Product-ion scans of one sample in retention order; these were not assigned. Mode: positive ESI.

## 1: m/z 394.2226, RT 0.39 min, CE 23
>60% | 88.102, 92.903, 100.951, 102.029, 145.090, 171.096, 340.717

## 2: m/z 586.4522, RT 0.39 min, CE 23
>60% | 81.929, 89.060, 118.903, 143.052, 215.871, 331.062, 389.381

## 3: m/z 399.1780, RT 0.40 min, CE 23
>60% | 399.178
<5% | 57.889, 58.926, 63.988, 96.014, 319.138, 324.969, 339.952, 342.274

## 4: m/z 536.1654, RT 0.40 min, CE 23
>60% | 299.061
25-60% | 128.931, 281.051, 373.808, 375.038, 398.040, 415.035, 440.771, 503.109

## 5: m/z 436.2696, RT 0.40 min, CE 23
>60% | 90.936, 115.892, 232.052, 305.000, 363.353, 410.776

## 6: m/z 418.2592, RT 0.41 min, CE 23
>60% | 72.664, 79.024, 79.394, 84.553, 132.452, 141.240, 145.518, 156.289, 159.048, 162.256, 230.521, 239.460, 365.281

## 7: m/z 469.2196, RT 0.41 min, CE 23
>60% | 125.122, 469.220
25-60% | 149.920, 448.952, 464.886

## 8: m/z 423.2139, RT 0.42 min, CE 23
>60% | 423.213
5-25% | 55.988, 64.989, 120.915, 128.871, 253.232, 282.822, 285.947, 300.252

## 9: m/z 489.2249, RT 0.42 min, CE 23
>60% | 489.225
5-25% | 68.030, 169.043, 202.066, 320.140, 339.765, 388.202

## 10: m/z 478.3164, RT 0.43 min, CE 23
>60% | 59.919, 88.978, 126.039, 127.116, 168.022, 290.134

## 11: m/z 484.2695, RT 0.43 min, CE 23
>60% | 484.275
25-60% | 94.118, 168.829, 430.002

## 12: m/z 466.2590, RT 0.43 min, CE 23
>60% | 121.860, 122.883, 128.954, 170.174, 241.825, 258.011, 259.155, 451.217

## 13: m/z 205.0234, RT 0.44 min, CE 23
>60% | 205.023
5-25% | 88.978, 111.098, 172.206, 177.882

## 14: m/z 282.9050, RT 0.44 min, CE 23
>60% | 88.978, 195.008, 202.066
25-60% | 56.985, 60.972, 178.140, 178.998

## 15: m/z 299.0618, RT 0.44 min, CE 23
>60% | 164.892, 281.051, 299.062

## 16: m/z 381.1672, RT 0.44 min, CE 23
>60% | 381.167
5-25% | 79.970, 173.941, 311.237

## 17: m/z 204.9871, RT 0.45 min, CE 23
>60% | 204.987
5-25% | 47.929, 84.960

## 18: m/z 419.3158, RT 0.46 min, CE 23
>60% | 154.971, 211.158, 303.376, 324.135

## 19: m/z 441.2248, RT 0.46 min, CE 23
>60% | 441.224
5-25% | 170.496
<5% | 52.202, 73.534, 111.517, 121.217, 161.448, 179.379, 289.660

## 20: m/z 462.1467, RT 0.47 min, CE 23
>60% | 50.980, 69.964, 94.111, 165.910, 201.072, 278.129, 314.350, 319.289

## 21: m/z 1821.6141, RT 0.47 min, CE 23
>60% | 173.885, 196.755, 215.664, 235.524, 271.471, 337.148, 388.180, 1400.285, 1404.620

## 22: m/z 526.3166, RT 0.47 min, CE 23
>60% | 59.090, 62.003, 127.116, 140.997, 189.790, 248.300, 250.085, 270.881, 293.021, 500.502

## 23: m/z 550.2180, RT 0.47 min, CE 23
>60% | 104.130, 193.981, 196.194, 355.758

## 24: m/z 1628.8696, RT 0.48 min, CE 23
>60% | 254.209, 268.140, 290.202, 332.942, 349.167, 580.553, 1612.008

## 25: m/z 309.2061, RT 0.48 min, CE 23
>60% | 67.313, 110.576, 174.615, 234.260, 243.252, 258.074

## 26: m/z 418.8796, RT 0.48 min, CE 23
>60% | 61.776, 72.687, 73.416, 84.132, 118.337, 119.690, 142.469, 319.597

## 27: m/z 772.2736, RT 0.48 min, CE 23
>60% | 98.112, 213.949, 239.095, 286.115, 290.216, 374.906, 400.177

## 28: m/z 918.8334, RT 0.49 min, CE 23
>60% | 196.068, 261.068, 394.481, 492.805, 561.240, 573.852

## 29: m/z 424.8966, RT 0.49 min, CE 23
>60% | 351.929

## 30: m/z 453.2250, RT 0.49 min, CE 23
>60% | 453.224
25-60% | 122.984, 179.098, 202.066, 387.080

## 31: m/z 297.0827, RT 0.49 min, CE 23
>60% | 54.907, 59.943, 88.978, 94.064, 137.982, 176.151, 220.830, 223.076

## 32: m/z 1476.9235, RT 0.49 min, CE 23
>60% | 248.631, 361.481, 423.019, 479.977, 501.641
25-60% | 165.602

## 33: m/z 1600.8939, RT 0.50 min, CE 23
>60% | 150.886, 195.438, 208.430, 282.228, 341.592, 357.122, 380.387, 441.518, 457.272, 461.367, 688.518, 969.281

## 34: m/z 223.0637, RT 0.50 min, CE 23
>60% | 223.064
25-60% | 202.066
5-25% | 83.097, 88.939, 91.947, 97.031, 112.104, 218.958

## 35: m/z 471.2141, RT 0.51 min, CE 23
>60% | 471.214
25-60% | 65.954, 143.987, 381.402, 410.418

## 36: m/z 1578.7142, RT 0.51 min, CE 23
>60% | 165.638, 215.394, 335.984, 611.042, 1308.908

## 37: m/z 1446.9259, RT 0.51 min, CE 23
>60% | 226.927, 250.739, 261.753, 384.409, 1221.110

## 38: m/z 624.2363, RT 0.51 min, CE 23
>60% | 239.096, 249.879, 258.078
25-60% | 89.023, 379.818

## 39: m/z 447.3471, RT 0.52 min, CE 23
>60% | 136.988, 253.853, 308.897, 371.961, 429.146
25-60% | 155.122, 199.787

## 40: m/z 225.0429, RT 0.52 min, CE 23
>60% | 225.043
25-60% | 60.074
5-25% | 129.936

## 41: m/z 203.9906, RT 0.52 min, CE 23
>60% | 203.990
5-25% | 53.041, 78.106, 88.978, 89.006

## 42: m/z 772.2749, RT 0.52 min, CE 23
>60% | 107.967, 149.045, 311.987, 548.034

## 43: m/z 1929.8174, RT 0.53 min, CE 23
>60% | 184.116, 200.061, 239.610, 271.161, 1012.415, 1374.350, 1848.771

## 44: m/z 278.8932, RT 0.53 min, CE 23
>60% | 50.300, 52.185, 109.823, 121.536

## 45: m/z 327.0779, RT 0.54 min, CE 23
>60% | 327.079
25-60% | 133.271, 138.814, 157.570, 309.559

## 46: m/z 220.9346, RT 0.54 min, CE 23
>60% | 165.055

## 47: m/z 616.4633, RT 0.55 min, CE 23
>60% | 89.060, 121.861, 144.920, 228.939

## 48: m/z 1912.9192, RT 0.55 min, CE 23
>60% | 175.022, 206.800, 235.953, 289.282, 334.664, 413.752, 443.003, 476.517, 620.903, 1042.601

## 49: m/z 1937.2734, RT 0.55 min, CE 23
>60% | 202.066
25-60% | 189.406, 190.809, 191.362, 275.575, 370.426, 394.096, 633.159, 921.787, 1334.895

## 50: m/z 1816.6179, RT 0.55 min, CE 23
>60% | 466.477, 653.470, 785.647, 829.225, 844.276

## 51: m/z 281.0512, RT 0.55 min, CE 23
>60% | 202.066, 281.050
25-60% | 132.866, 209.166, 244.228

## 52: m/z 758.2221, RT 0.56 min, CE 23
>60% | 299.062, 429.088
25-60% | 281.051, 355.071, 415.037, 503.107
5-25% | 149.045, 167.055, 221.084, 225.043, 239.095, 295.104, 341.019, 359.029, 369.124, 758.225
<5% | 91.028, 133.137, 140.136, 295.205, 448.456

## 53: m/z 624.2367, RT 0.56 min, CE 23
>60% | 74.078, 83.972, 86.865, 554.202, 609.338

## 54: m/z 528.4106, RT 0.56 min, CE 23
>60% | 100.103, 163.976, 202.089, 413.785
25-60% | 71.047, 175.885, 340.058

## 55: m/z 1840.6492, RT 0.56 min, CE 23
>60% | 155.841, 165.180, 167.647, 190.459, 288.000, 302.999, 309.010, 377.603, 414.067, 490.605, 503.998, 520.113, 545.029, 1194.944

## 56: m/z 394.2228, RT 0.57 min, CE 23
>60% | 68.051, 85.092, 116.020, 134.992, 257.723, 268.298, 363.000, 379.721

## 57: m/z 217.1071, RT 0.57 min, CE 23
>60% | 217.106
25-60% | 155.071, 202.089
5-25% | 50.078, 212.996

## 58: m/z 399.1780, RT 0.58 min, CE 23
>60% | 399.178
<5% | 52.565, 53.133, 69.363, 75.347, 88.163, 123.224, 161.103, 260.657, 268.892

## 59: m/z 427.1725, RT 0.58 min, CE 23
>60% | 427.172
5-25% | 76.029, 103.086, 226.069, 303.116

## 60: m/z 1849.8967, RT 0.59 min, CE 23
>60% | 308.491, 538.241, 889.170, 1071.093, 1117.495, 1801.267

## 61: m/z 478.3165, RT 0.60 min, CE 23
>60% | 51.055, 99.043, 223.928, 313.972

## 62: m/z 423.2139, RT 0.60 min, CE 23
>60% | 423.214
5-25% | 83.251, 119.803, 153.235, 190.782, 261.681, 411.080

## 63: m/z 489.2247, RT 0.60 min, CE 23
>60% | 489.226
5-25% | 101.082, 224.150, 230.056, 299.288

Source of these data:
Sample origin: Homo sapiens
Mass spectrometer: Thermo Orbitrap Exploris 240
Preparation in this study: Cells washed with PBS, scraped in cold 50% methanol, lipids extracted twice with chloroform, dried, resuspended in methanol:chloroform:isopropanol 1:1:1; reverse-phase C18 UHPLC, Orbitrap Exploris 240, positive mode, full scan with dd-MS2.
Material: cultured fibroblast cells
Time: 72 hours post infection
Strain: HFF-hTERT fibroblasts
Treatment: HCMV infection (TB40/E-GFP)
Dataset: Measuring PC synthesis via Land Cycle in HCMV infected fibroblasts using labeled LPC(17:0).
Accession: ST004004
